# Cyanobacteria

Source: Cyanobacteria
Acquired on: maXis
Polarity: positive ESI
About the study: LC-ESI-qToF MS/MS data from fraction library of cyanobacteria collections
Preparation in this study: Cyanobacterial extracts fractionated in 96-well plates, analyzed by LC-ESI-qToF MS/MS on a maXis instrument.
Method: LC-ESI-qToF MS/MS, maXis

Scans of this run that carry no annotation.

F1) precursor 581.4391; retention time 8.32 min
Product m/z | Rel. Int. %
:--- | :---
581.4388 | 100
499.3950 | 77
500.4007 | 25
311.2186 | 12
563.4178 | 9
328.0657 | 8
579.7794 | 8
471.2045 | 8
132.0973 | 8
289.1842 | 7
454.2813 | 7
454.8286 | 7
502.4131 | 7
217.1013 | 7
552.2242 | 7
578.5102 | 7
248.7738 | 7
549.3936 | 7

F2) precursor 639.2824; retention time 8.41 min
Product m/z | Rel. Int. %
:--- | :---
639.2815 | 100
493.2579 | 18
538.2579 | 17
566.2426 | 13
466.2323 | 11
503.2323 | 10
526.2524 | 10
565.2436 | 9
540.2652 | 9
475.2445 | 8
539.2588 | 8
494.2515 | 8
637.4202 | 7
521.2498 | 7
636.4116 | 7
550.2709 | 7
147.1160 | 6
449.8380 | 6

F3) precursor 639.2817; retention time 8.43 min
Product m/z | Rel. Int. %
:--- | :---
639.2784 | 100
565.2431 | 14
465.2263 | 11
538.2507 | 10
523.2375 | 8
451.2133 | 8
466.2315 | 8
494.2709 | 7
537.2469 | 6
503.2416 | 6
493.2586 | 6
452.2155 | 5
547.2383 | 5
539.2631 | 4
504.2378 | 4
521.2543 | 4
636.4148 | 4
637.4030 | 4

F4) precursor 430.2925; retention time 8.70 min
Product m/z | Rel. Int. %
:--- | :---
430.2925 | 100
226.9521 | 12
428.3380 | 8
427.3370 | 5
299.8159 | 4
410.3645 | 4
228.1411 | 4
219.0587 | 4
278.7575 | 4
415.2581 | 4
427.2523 | 3
383.3795 | 3
139.1426 | 3
201.0774 | 3
428.3040 | 3
158.9633 | 3
246.9439 | 3
384.3738 | 3

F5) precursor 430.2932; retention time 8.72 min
Product m/z | Rel. Int. %
:--- | :---
430.2930 | 100
226.9515 | 13
347.1749 | 6
400.2954 | 6
155.0834 | 6
154.0639 | 5
334.1606 | 5
199.0590 | 5
413.2887 | 5
369.3031 | 5
311.2931 | 5
421.3509 | 5
427.3355 | 5
428.2216 | 5
161.1317 | 5
219.2001 | 5
227.0272 | 5
279.0500 | 5

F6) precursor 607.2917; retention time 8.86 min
Product m/z | Rel. Int. %
:--- | :---
607.2899 | 100
535.2634 | 17
533.2581 | 11
460.2320 | 6
536.2758 | 5
534.2510 | 5
605.4193 | 4
517.2694 | 4
604.3665 | 4
433.2361 | 4
561.2451 | 4
604.4063 | 4
308.1465 | 4
506.2255 | 4
488.2436 | 3
578.2389 | 3
327.2406 | 3
537.2733 | 3

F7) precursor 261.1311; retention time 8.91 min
Product m/z | Rel. Int. %
:--- | :---
261.1318 | 100
259.1255 | 13
259.0762 | 11
109.1001 | 8
162.0654 | 7
219.1001 | 6
187.0508 | 6
213.9430 | 6

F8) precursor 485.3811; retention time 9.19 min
Product m/z | Rel. Int. %
:--- | :---
485.3796 | 100
482.2715 | 8
483.3125 | 7
281.0051 | 6
225.1271 | 5
229.2006 | 5
123.1191 | 5
151.1261 | 5
129.9853 | 5
421.2653 | 5
401.1641 | 4
355.2462 | 4
387.2395 | 4
447.2165 | 4
290.9435 | 4
315.1758 | 4
443.2689 | 4
254.2881 | 4

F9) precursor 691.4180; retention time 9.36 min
Product m/z | Rel. Int. %
:--- | :---
691.4170 | 100
689.5188 | 31
689.4081 | 7
264.2542 | 6
351.1656 | 6
688.4633 | 5
205.0195 | 5
399.2411 | 5
282.9034 | 5
306.1523 | 5
363.1599 | 5
158.9610 | 4
222.9347 | 4
226.9489 | 4
272.1285 | 4
352.9057 | 4
383.2863 | 4
577.7687 | 4

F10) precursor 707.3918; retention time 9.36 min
Product m/z | Rel. Int. %
:--- | :---
707.3880 | 100
288.9272 | 12
158.9640 | 10
705.4482 | 8
362.9476 | 7
500.9334 | 7
205.8810 | 7
502.2350 | 7
299.1996 | 7
421.2409 | 7
564.2481 | 7
211.0939 | 6
622.9465 | 6
672.4491 | 6
306.8945 | 6
504.2262 | 6
579.2718 | 6
610.4620 | 6

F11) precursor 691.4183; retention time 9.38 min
Product m/z | Rel. Int. %
:--- | :---
691.4158 | 100
689.5161 | 30
175.1368 | 9
144.9396 | 8
377.2901 | 8
226.9583 | 8
384.2026 | 8
170.1241 | 8
420.8858 | 8
509.4283 | 8
489.3221 | 8
140.1069 | 7
274.0658 | 7
371.2528 | 7
670.6081 | 7
129.9945 | 7
434.4885 | 7
570.4632 | 7

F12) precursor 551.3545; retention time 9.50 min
Product m/z | Rel. Int. %
:--- | :---
551.3538 | 100
549.3368 | 69
185.0824 | 12
225.0712 | 12
528.9982 | 11
481.2574 | 11
528.5150 | 9
495.2876 | 9
510.9698 | 9
539.5069 | 9
393.2390 | 9
121.0717 | 8
139.0793 | 8
492.3686 | 8
519.0228 | 8
321.8840 | 8
351.1916 | 8
210.0772 | 8

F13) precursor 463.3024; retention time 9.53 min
Product m/z | Rel. Int. %
:--- | :---
463.2999 | 100
351.1675 | 10
110.0688 | 8
161.0862 | 8
196.1215 | 8
107.9782 | 7
226.9552 | 7
393.2078 | 6
429.8215 | 6
318.9341 | 6
460.3203 | 6
262.9130 | 6
403.8431 | 6
327.9250 | 5
461.3115 | 5

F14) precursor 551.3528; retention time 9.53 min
Product m/z | Rel. Int. %
:--- | :---
551.3522 | 100
549.3362 | 21
481.2587 | 18
548.4166 | 13
140.0809 | 13
485.2927 | 11
350.9564 | 10
518.9822 | 10
139.0792 | 9
207.0600 | 9
261.1283 | 9
179.0670 | 9
226.9612 | 8
256.9704 | 8
468.8828 | 8
485.8233 | 8
514.4982 | 8
528.9822 | 8

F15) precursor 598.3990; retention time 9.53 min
Product m/z | Rel. Int. %
:--- | :---
598.3937 | 100
595.3836 | 42
596.3822 | 27
449.4243 | 11
307.2639 | 11
362.9283 | 10
595.6575 | 10
595.9102 | 10
596.2503 | 9
595.3120 | 9
294.9424 | 9
399.7500 | 9
587.9087 | 9
465.3943 | 9
559.5017 | 9
464.3057 | 8
185.0797 | 8
586.8258 | 8

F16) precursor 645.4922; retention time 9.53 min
Product m/z | Rel. Int. %
:--- | :---
645.4916 | 100
272.9135 | 11
442.8607 | 10
643.9185 | 10
142.9408 | 10
548.4701 | 9
442.9837 | 9
396.2678 | 9
327.9214 | 8
375.9258 | 8
494.4151 | 8
609.3654 | 8
269.1129 | 8
555.3901 | 8
328.2350 | 7
341.1712 | 7
511.9148 | 7
627.4658 | 7

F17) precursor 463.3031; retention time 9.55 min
Product m/z | Rel. Int. %
:--- | :---
463.3019 | 100
351.1767 | 5
460.7946 | 4
289.1943 | 3
155.0660 | 3
461.4484 | 3
347.3232 | 3
221.1907 | 3
239.1592 | 3
294.7750 | 3
232.1235 | 3
326.9023 | 3
461.1896 | 3
442.3348 | 3
385.2406 | 3
403.3074 | 3
132.9908 | 3
460.2180 | 2

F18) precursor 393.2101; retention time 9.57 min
Product m/z | Rel. Int. %
:--- | :---
393.2084 | 100
362.1931 | 11
391.2759 | 8
282.9132 | 8
373.8569 | 7
295.2603 | 7
330.7132 | 7
391.1539 | 7
113.1279 | 6
331.1839 | 6

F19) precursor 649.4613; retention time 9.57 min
Product m/z | Rel. Int. %
:--- | :---
649.4589 | 100
646.4948 | 38
645.4806 | 19
647.4366 | 15
96.0860 | 13
645.7223 | 13
647.4855 | 11
210.1088 | 11
446.9932 | 11
571.4400 | 11
214.1700 | 10
564.4274 | 10
588.8284 | 10
126.0648 | 10
361.2090 | 10
389.2079 | 10
192.1367 | 10
310.9099 | 10

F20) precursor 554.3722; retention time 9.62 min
Product m/z | Rel. Int. %
:--- | :---
554.3713 | 100
551.3503 | 37
552.3594 | 28
527.9861 | 17
149.0585 | 12
425.2561 | 12
420.8817 | 12
543.3771 | 11
552.4771 | 10
313.1436 | 9
499.8472 | 9
551.6261 | 9
177.0992 | 9
551.8967 | 9
543.8842 | 9
544.3818 | 9
552.8234 | 9
550.7476 | 8

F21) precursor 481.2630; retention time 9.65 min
Product m/z | Rel. Int. %
:--- | :---
481.2575 | 100
243.9508 | 13
295.1547 | 11
410.2037 | 10
284.7274 | 9
381.2824 | 9
470.9327 | 9
256.2980 | 9
380.8706 | 9
152.0623 | 9
479.4055 | 8
301.9152 | 8
467.2300 | 8
252.8684 | 8
479.3663 | 8
441.3028 | 7

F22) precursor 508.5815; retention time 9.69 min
Product m/z | Rel. Int. %
:--- | :---
508.5790 | 100
177.1151 | 9
210.1206 | 9
166.0885 | 8
320.6962 | 8
383.1890 | 7
506.7948 | 7
477.2812 | 7
505.8230 | 7
226.9595 | 6
270.3226 | 6
441.2225 | 6
127.0321 | 6
373.8919 | 6
406.8167 | 6
183.2110 | 6
505.3441 | 6
442.2808 | 6

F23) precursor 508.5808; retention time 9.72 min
Product m/z | Rel. Int. %
:--- | :---
508.5798 | 100
505.3445 | 15
232.1236 | 10
453.8069 | 9
68.0683 | 8
216.9372 | 8
175.1472 | 8
373.2186 | 8
506.3382 | 8
358.2837 | 7
398.2316 | 7
414.7751 | 7
506.5840 | 7
133.0667 | 7
283.1712 | 7
389.1728 | 7
493.5485 | 7
265.9587 | 7

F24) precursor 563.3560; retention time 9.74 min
Product m/z | Rel. Int. %
:--- | :---
563.3554 | 100
197.0835 | 16
560.3945 | 14
561.4001 | 12
529.3237 | 10
362.9210 | 10
179.0682 | 10
151.0736 | 9
226.9526 | 9
336.1430 | 8
530.3333 | 6
427.8514 | 5
561.3121 | 5
230.8519 | 5
560.3171 | 5
481.2855 | 5
482.3689 | 5
288.9151 | 5

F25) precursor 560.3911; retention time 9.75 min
Product m/z | Rel. Int. %
:--- | :---
560.3917 | 100
197.0805 | 41
179.0742 | 35
151.0740 | 29
369.2330 | 28
279.0804 | 20
529.3301 | 19
557.3248 | 19
356.2975 | 18
545.4963 | 18
226.9495 | 17
450.2564 | 17
437.4056 | 17
523.4761 | 17
389.2603 | 16
516.3243 | 15
516.3650 | 15
239.0915 | 14

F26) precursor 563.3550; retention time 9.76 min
Product m/z | Rel. Int. %
:--- | :---
563.3542 | 100
561.3939 | 44
560.3900 | 23
179.0700 | 18
158.9655 | 17
451.2368 | 16
294.9385 | 15
197.0806 | 14
151.0718 | 13
362.9258 | 12
220.9497 | 11
226.9513 | 11
163.0170 | 10
244.2121 | 10
448.2633 | 10
529.3165 | 9
331.1880 | 9
391.2024 | 9

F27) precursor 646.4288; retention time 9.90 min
Product m/z | Rel. Int. %
:--- | :---
646.4249 | 100
569.4559 | 24
479.3181 | 9
216.1348 | 9
226.9479 | 8
526.3882 | 8
414.2487 | 7
472.2593 | 7
394.2975 | 7
477.3099 | 7
474.2775 | 7
644.4857 | 7
217.1307 | 6
586.4031 | 6
182.0866 | 6
280.1417 | 6
444.8590 | 6
226.9734 | 6

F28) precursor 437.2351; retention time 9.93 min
Product m/z | Rel. Int. %
:--- | :---
437.2350 | 100
435.2132 | 12
252.8842 | 10
230.9819 | 10
434.3842 | 8
185.8876 | 8
354.1332 | 8
184.8877 | 8
186.9882 | 8
273.0980 | 8
434.1981 | 7
131.0700 | 7
335.2532 | 7
265.1479 | 7
288.9306 | 7
415.1239 | 6
434.2769 | 6
435.2924 | 6

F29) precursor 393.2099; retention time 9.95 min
Product m/z | Rel. Int. %
:--- | :---
393.2102 | 100
391.2828 | 37
149.0218 | 20
189.0842 | 13
280.1552 | 8
391.2028 | 8
121.0784 | 7
279.1585 | 7
362.9098 | 7
391.3905 | 7
251.1844 | 6
349.2736 | 6
129.9877 | 6
227.2015 | 5
323.1674 | 5
150.0199 | 5
255.9795 | 5

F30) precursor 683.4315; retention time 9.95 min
Product m/z | Rel. Int. %
:--- | :---
683.4298 | 100
311.2226 | 12
605.3885 | 11
158.9651 | 10
381.2824 | 9
614.3510 | 9
243.1216 | 9
291.2323 | 9
567.4345 | 9
391.2449 | 8
263.2975 | 8
311.2999 | 8
491.3758 | 7
226.9482 | 7
620.5349 | 7
328.2354 | 7
681.4227 | 7
251.1497 | 7
